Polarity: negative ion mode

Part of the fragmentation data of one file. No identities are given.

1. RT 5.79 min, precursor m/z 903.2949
94.0564 = 20
125.8617 = 18
161.9098 = 17
182.1024 = 17
215.8993 = 100
596.9338 = 19
788.0608 = 19
878.3576 = 18

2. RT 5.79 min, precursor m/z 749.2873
57.0873 = 98
104.0101 = 82
111.9276 = 87
426.8068 = 94
624.7452 = 100

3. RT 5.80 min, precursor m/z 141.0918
52.6191 = 93
53.3090 = 95
74.7337 = 94
95.9484 = 97
96.8218 = 100

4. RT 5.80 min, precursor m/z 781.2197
72.1039 = 25
79.0628 = 23
153.9719 = 31
190.9271 = 28
201.9698 = 24
217.2663 = 100
295.8394 = 33
351.2419 = 28
540.2457 = 27

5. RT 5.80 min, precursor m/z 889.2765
216.2270 = 100
246.8170 = 21
253.7903 = 24
323.0223 = 20
780.3466 = 21
834.3500 = 23

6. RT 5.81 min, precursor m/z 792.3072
111.9313 = 69
192.2964 = 62
228.2710 = 58
303.8478 = 100

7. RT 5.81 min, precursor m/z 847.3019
78.9866 = 70
95.8969 = 96
309.0025 = 99
413.9006 = 100
557.3419 = 89

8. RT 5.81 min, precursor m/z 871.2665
60.8895 = 12
133.0298 = 21
135.0447 = 31
161.0243 = 66
179.0346 = 43
220.9709 = 29
339.1240 = 100
353.7515 = 14
425.7196 = 15
529.8688 = 15
723.7715 = 14

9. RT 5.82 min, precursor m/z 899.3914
106.9785 = 45
137.9427 = 48
188.1101 = 48
220.2570 = 100

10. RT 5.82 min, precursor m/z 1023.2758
175.1669 = 82
209.2535 = 100
282.1773 = 99
385.7143 = 95
621.9676 = 96

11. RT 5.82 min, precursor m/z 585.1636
99.9256 = 13
115.9205 = 22
116.9283 = 100
117.9285 = 3
481.1522 = 2
499.1632 = 3
541.1744 = 4
585.1640 = 35

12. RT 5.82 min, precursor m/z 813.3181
57.5428 = 18
60.3270 = 23
118.4892 = 25
126.7121 = 18
131.3555 = 20
133.3337 = 20
159.3766 = 21
216.6103 = 100
260.5184 = 21
269.0056 = 21
426.7215 = 22

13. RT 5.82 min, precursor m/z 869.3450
113.0732 = 57
133.8242 = 59
141.9404 = 54
303.8241 = 100
470.8304 = 57
782.0005 = 77

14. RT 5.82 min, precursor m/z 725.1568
58.0495 = 16
63.9760 = 18
96.9149 = 19
98.8638 = 16
216.0027 = 100
303.8224 = 22
344.0606 = 18
352.8451 = 17
407.0587 = 18

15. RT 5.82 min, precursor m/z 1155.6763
87.2157 = 17
130.5332 = 18
216.1062 = 100
590.6381 = 19
870.3585 = 20

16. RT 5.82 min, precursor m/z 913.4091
92.0189 = 26
217.2303 = 100
359.7274 = 29
361.8186 = 29

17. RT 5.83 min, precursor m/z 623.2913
69.9220 = 24
71.0599 = 23
85.0369 = 25
135.0453 = 57
138.1641 = 26
152.0114 = 31
161.0246 = 100
429.4335 = 28
439.2947 = 32
617.7093 = 28

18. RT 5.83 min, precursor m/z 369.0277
99.9256 = 15
115.9204 = 7
116.9282 = 100
117.9282 = 3
123.0450 = 3
156.9593 = 4
207.1022 = 10
307.0272 = 6
333.0072 = 3
351.0174 = 3
369.0278 = 6

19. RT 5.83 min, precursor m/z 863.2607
135.1487 = 88
148.0061 = 77
229.8013 = 93
281.2271 = 85
335.3386 = 82
344.9387 = 84
466.2404 = 100
481.0077 = 89
509.9962 = 89
674.5161 = 90

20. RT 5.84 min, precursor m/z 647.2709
60.8941 = 15
215.9224 = 100
448.3855 = 17
450.7474 = 19

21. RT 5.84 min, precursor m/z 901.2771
176.8188 = 31
216.0329 = 100
216.0581 = 65
235.2517 = 28
637.8458 = 35
860.5555 = 40

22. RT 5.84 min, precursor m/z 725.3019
54.2349 = 59
100.6226 = 64
129.5816 = 71
131.9287 = 58
160.3271 = 60
175.5964 = 60
221.8762 = 100
230.6397 = 57
444.4759 = 61

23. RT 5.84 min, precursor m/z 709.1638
69.7802 = 27
149.3514 = 26
201.1861 = 25
217.7095 = 100
217.7311 = 32
221.5353 = 29
621.1650 = 28

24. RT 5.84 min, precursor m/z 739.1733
59.0150 = 31
66.9701 = 31
167.9563 = 33
218.0223 = 100
640.4057 = 34

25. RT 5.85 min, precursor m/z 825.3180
66.9525 = 87
447.4648 = 100
457.2017 = 89
569.9336 = 94
601.4372 = 87

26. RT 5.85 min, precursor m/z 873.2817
214.9713 = 17
215.7664 = 100
693.0234 = 19
726.6041 = 19
740.0458 = 22

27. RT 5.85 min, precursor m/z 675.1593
52.6794 = 18
62.4993 = 19
73.4936 = 20
81.7812 = 22
216.1596 = 100
337.5539 = 20
554.6551 = 21

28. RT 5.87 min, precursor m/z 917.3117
73.6902 = 31
78.3311 = 28
89.4667 = 27
99.9924 = 30
216.3608 = 100
216.3851 = 76
216.4052 = 62
271.9177 = 37
825.4973 = 33

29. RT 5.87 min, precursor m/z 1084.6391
75.9617 = 18
92.9281 = 18
216.2016 = 100
266.7793 = 24
421.6704 = 23
422.1082 = 24
498.5463 = 23

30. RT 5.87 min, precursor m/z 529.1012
59.0138 = 2
71.0137 = 3
99.9256 = 24
100.9337 = 2
115.9204 = 32
116.9282 = 100
117.9285 = 3
133.0291 = 5
135.0449 = 20
161.0240 = 14
165.0192 = 2
179.0347 = 13
235.0979 = 6
407.0798 = 2
425.0903 = 4
443.0999 = 2
485.1098 = 3
493.0795 = 2
529.1013 = 7
